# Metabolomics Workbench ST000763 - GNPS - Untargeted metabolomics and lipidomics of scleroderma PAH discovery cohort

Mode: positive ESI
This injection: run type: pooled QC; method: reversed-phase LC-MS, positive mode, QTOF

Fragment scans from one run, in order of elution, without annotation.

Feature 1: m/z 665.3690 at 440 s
(623.3262 : 100)
(567.2645 : 68)
(665.3769 : 57)
(605.3109 : 32)
(511.1997 : 10)
(215.1459 : 10)
(361.0957 : 8)
(335.1746 : 7)
(315.1383 : 7)
(630.5374 : 7)
(417.1611 : 6)
(279.1158 : 6)
(271.2074 : 6)
(259.0710 : 5)
(241.0642 : 4)
(159.0803 : 4)
(245.0886 : 3)
(305.0361 : 3)
(648.5349 : 3)
(301.1596 : 3)
(215.0801 : 3)
(566.5356 : 3)
(549.2471 : 3)
(648.5675 : 3)
(177.0901 : 3)
(483.3638 : 3)
(233.1579 : 3)
(223.0492 : 3)

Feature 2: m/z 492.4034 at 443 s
(102.1291 : 100)
(492.4019 : 65)
(475.2895 : 15)
(363.1750 : 9)
(411.1076 : 7)
(419.2256 : 6)
(101.1079 : 4)
(391.2749 : 4)
(419.2496 : 3)
(149.0251 : 2)
(251.0486 : 2)
(100.1129 : 2)
(363.1562 : 2)
(405.2582 : 2)
(60.0818 : 1)
(307.1140 : 1)
(383.0248 : 1)
(167.0354 : 1)

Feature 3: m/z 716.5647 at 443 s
(716.5603 : 100)
(339.2888 : 29)
(378.2758 : 15)
(575.5403 : 12)
(325.2731 : 7)
(378.2884 : 6)
(617.1547 : 4)
(392.2904 : 4)
(698.5493 : 3)
(575.5028 : 3)
(100.1141 : 2)
(293.2842 : 2)
(699.5967 : 1)
(698.5331 : 1)
(601.5106 : 1)
(184.0722 : 1)
(430.3705 : 1)
(149.1301 : 1)
(369.3490 : 1)
(356.9582 : 1)
(658.5823 : 1)
(609.2677 : 1)
(406.3016 : 1)
(401.3411 : 1)
(135.1125 : 1)

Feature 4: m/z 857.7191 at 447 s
(799.6645 : 100)
(184.0733 : 15)
(797.6381 : 6)

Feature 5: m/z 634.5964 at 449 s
(313.2740 : 100)
(617.5137 : 34)
(599.5046 : 23)
(361.2740 : 17)
(287.2372 : 11)
(337.2740 : 7)
(269.2254 : 7)
(339.2898 : 6)
(203.1792 : 5)
(239.1488 : 3)
(335.2579 : 2)
(257.2492 : 2)
(189.1636 : 2)
(239.2362 : 2)
(311.2617 : 1)

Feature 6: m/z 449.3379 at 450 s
(449.3342 : 100)
(59.0633 : 55)
(419.3125 : 23)
(410.3053 : 4)
(419.8077 : 3)
(262.2556 : 1)
(222.0276 : 1)
(162.9467 : 1)
(350.3392 : 1)
(362.3723 : 1)

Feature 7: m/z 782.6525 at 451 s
(764.6349 : 100)
(782.6433 : 55)
(602.5868 : 43)
(262.2524 : 18)
(184.0730 : 13)
(584.5755 : 10)
(641.5817 : 10)
(620.5952 : 6)
(723.4971 : 3)
(599.4989 : 3)
(264.2701 : 2)
(390.3058 : 2)
(280.2643 : 2)
(723.5511 : 1)
(572.5652 : 1)
(726.5259 : 1)
(586.5991 : 1)
(250.2535 : 1)

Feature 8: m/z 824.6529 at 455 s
(824.6468 : 100)
(184.0732 : 12)
(813.6849 : 10)
(776.5893 : 2)
(185.0765 : 1)
(652.5995 : 1)
(765.5807 : 1)

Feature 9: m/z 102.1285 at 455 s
(102.1296 : 100)
(60.0481 : 47)
(60.0844 : 33)
(58.0680 : 3)
(74.0998 : 2)
(84.0834 : 2)
(57.0722 : 1)
(61.0688 : 1)
(72.0833 : 1)

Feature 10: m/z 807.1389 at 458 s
(807.1469 : 100)
(777.6008 : 4)
(604.5977 : 3)
(415.3377 : 3)
(605.5989 : 2)
(184.0711 : 2)
(715.6143 : 1)
(586.5798 : 1)
(390.3054 : 1)
(386.2788 : 1)
(587.5925 : 1)
(387.2827 : 1)
(420.3332 : 1)
(386.2987 : 1)
(804.5276 : 1)
(777.6286 : 1)
(185.0694 : 1)
(389.3186 : 1)
(387.2955 : 1)
(365.3513 : 1)

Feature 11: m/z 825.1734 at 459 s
(184.0731 : 100)
(813.6849 : 28)
(814.6867 : 25)
(825.1695 : 13)
(185.0765 : 9)
(776.5914 : 8)
(766.5528 : 7)
(777.5936 : 4)

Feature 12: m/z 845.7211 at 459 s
(787.6675 : 100)
(845.7203 : 21)
(184.0730 : 17)

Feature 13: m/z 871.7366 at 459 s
(813.6838 : 100)
(871.7365 : 18)
(184.0735 : 14)

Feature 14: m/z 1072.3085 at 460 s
(1072.3077 : 100)
(355.0709 : 13)
(371.1012 : 13)
(1037.2734 : 10)
(429.0899 : 9)
(445.1208 : 9)
(503.1085 : 4)
(341.0187 : 3)
(281.0516 : 3)
(519.1381 : 2)
(297.0835 : 1)
(266.9983 : 1)
(221.0832 : 1)
(799.1743 : 1)
(577.1256 : 1)
(415.0341 : 1)

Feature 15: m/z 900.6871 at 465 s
(900.6788 : 100)
(813.6830 : 65)
(184.0733 : 15)
(842.6664 : 6)
(841.5948 : 4)
(717.6022 : 1)

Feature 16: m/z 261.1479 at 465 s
(98.9771 : 100)
(141.0033 : 72)
(99.9786 : 48)
(159.0335 : 46)
(140.0032 : 41)
(158.9970 : 25)
(159.9958 : 22)
(160.0258 : 17)
(135.0561 : 15)
(98.9684 : 13)
(201.0699 : 12)
(160.0380 : 8)
(54.9896 : 6)

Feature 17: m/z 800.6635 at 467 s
(800.6560 : 100)
(184.0734 : 13)
(782.6521 : 11)
(602.5933 : 4)
(620.6063 : 2)
(620.5834 : 1)
(659.6049 : 1)
(236.2372 : 1)
(590.5912 : 1)
(392.2888 : 1)
(185.0809 : 1)
(783.5839 : 1)
(757.5192 : 1)
(150.0288 : 1)
(638.5911 : 1)
(393.3026 : 1)
(604.5884 : 1)
(603.5253 : 1)

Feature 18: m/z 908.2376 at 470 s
(908.2360 : 100)
(371.1004 : 21)
(355.0700 : 16)
(445.1182 : 14)
(429.0871 : 8)
(341.0178 : 5)
(281.0509 : 4)
(850.6674 : 4)
(823.6655 : 3)
(267.0002 : 2)
(297.0803 : 2)
(519.1360 : 2)
(223.0638 : 2)
(503.1032 : 1)
(521.1174 : 1)
(764.5949 : 1)
(207.0327 : 1)

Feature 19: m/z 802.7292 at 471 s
(184.0730 : 100)
(185.0761 : 34)
(784.6768 : 14)
(800.1200 : 7)
(125.0000 : 4)

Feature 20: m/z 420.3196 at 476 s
(420.3199 : 100)
(325.0445 : 19)
(411.3150 : 16)
(313.0040 : 9)
(162.9480 : 7)
(403.1375 : 7)
(222.0232 : 5)
(385.1373 : 4)
(149.0213 : 4)
(297.0083 : 4)
(264.2665 : 3)
(184.0769 : 3)
(385.2620 : 2)
(337.1904 : 2)
(367.3321 : 2)
(309.0432 : 2)
(259.1548 : 2)
(282.9492 : 2)
(138.9988 : 2)
(118.9234 : 2)
(294.9983 : 2)
(355.0838 : 2)
(236.1513 : 2)
(250.2493 : 2)
(88.1117 : 2)
(402.1635 : 1)
(150.0282 : 1)
(361.2970 : 1)

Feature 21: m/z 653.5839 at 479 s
(653.5812 : 100)
(59.0628 : 23)
(576.5707 : 9)
(635.6222 : 9)
(618.5536 : 8)
(355.3203 : 6)
(337.2696 : 5)
(338.2824 : 5)
(236.2353 : 5)
(636.5475 : 5)
(594.5850 : 4)
(356.3222 : 4)
(88.1138 : 4)
(548.4863 : 3)
(356.2941 : 3)
(380.2868 : 3)
(379.2834 : 3)
(595.5860 : 3)
(576.5042 : 2)
(577.5813 : 2)
(618.5880 : 2)
(264.2695 : 2)
(355.2928 : 2)
(265.2787 : 2)
(102.1301 : 1)
(618.5280 : 1)
(379.2969 : 1)
(355.2838 : 1)

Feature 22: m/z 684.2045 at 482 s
(684.2040 : 100)
(429.0892 : 27)
(341.0184 : 17)
(355.0697 : 11)
(221.0846 : 4)
(281.0516 : 3)
(207.0320 : 2)
(267.0001 : 2)
(400.9847 : 2)
(147.0659 : 1)
(489.0583 : 1)
(295.1058 : 1)
(475.0061 : 1)
(638.1641 : 1)
(616.1753 : 1)
(445.1222 : 1)
(324.9850 : 1)

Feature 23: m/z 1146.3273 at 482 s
(1146.3229 : 100)
(355.0685 : 12)
(445.1160 : 11)
(1111.2874 : 10)
(371.1018 : 10)
(429.0860 : 9)
(503.1072 : 4)
(281.0514 : 3)
(341.0193 : 2)
(519.1353 : 2)
(1095.2428 : 1)
(266.9975 : 1)
(221.0788 : 1)
(577.1231 : 1)
(849.6861 : 1)
(295.0968 : 1)
(207.0313 : 1)
(1142.6477 : 1)

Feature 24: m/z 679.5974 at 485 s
(679.5996 : 100)
(59.0638 : 32)
(602.5991 : 5)
(602.5770 : 4)
(262.2491 : 3)
(662.5335 : 2)
(382.3105 : 2)
(379.2839 : 2)
(580.6053 : 2)
(602.5194 : 2)
(380.2888 : 2)
(620.6071 : 2)
(60.0656 : 1)
(603.5845 : 1)
(662.5621 : 1)
(250.2434 : 1)
(620.5761 : 1)
(247.2417 : 1)
(677.4713 : 1)
(619.1705 : 1)
(603.6109 : 1)
(88.1127 : 1)
(293.2034 : 1)
(602.5402 : 1)
(382.2975 : 1)
(381.2911 : 1)
(370.3665 : 1)

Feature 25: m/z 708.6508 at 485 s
(88.1133 : 100)
(603.5883 : 33)
(621.5977 : 14)
(413.2716 : 11)
(263.2565 : 7)
(262.2544 : 7)
(89.1171 : 6)
(607.4020 : 6)
(88.0796 : 4)
(635.4347 : 3)
(621.6149 : 3)
(579.3833 : 3)
(667.2230 : 2)
(673.6725 : 2)
(60.0619 : 1)
(100.1112 : 1)

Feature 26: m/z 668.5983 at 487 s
(668.5964 : 100)
(650.6417 : 18)
(264.2680 : 3)
(282.2768 : 2)
(300.2927 : 2)
(633.6188 : 1)
(632.6209 : 1)
(318.3085 : 1)
(369.3698 : 1)
(632.6368 : 1)

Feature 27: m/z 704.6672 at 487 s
(704.6673 : 100)
(184.0729 : 10)
(59.0626 : 6)
(369.3530 : 1)

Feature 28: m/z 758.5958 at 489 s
(339.2903 : 100)
(184.0736 : 98)
(420.3222 : 62)
(617.5861 : 34)
(740.6010 : 11)
(462.2983 : 10)
(367.3188 : 9)
(322.3426 : 6)
(335.3292 : 6)
(494.3676 : 5)
(392.2835 : 5)
(741.5234 : 4)

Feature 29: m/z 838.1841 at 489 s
(779.6122 : 100)
(778.6101 : 84)
(654.6173 : 56)
(655.6202 : 48)
(838.1846 : 30)
(836.0065 : 2)
(614.6293 : 2)

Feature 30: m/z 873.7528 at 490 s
(815.7000 : 100)
(873.7512 : 20)
(184.0734 : 13)
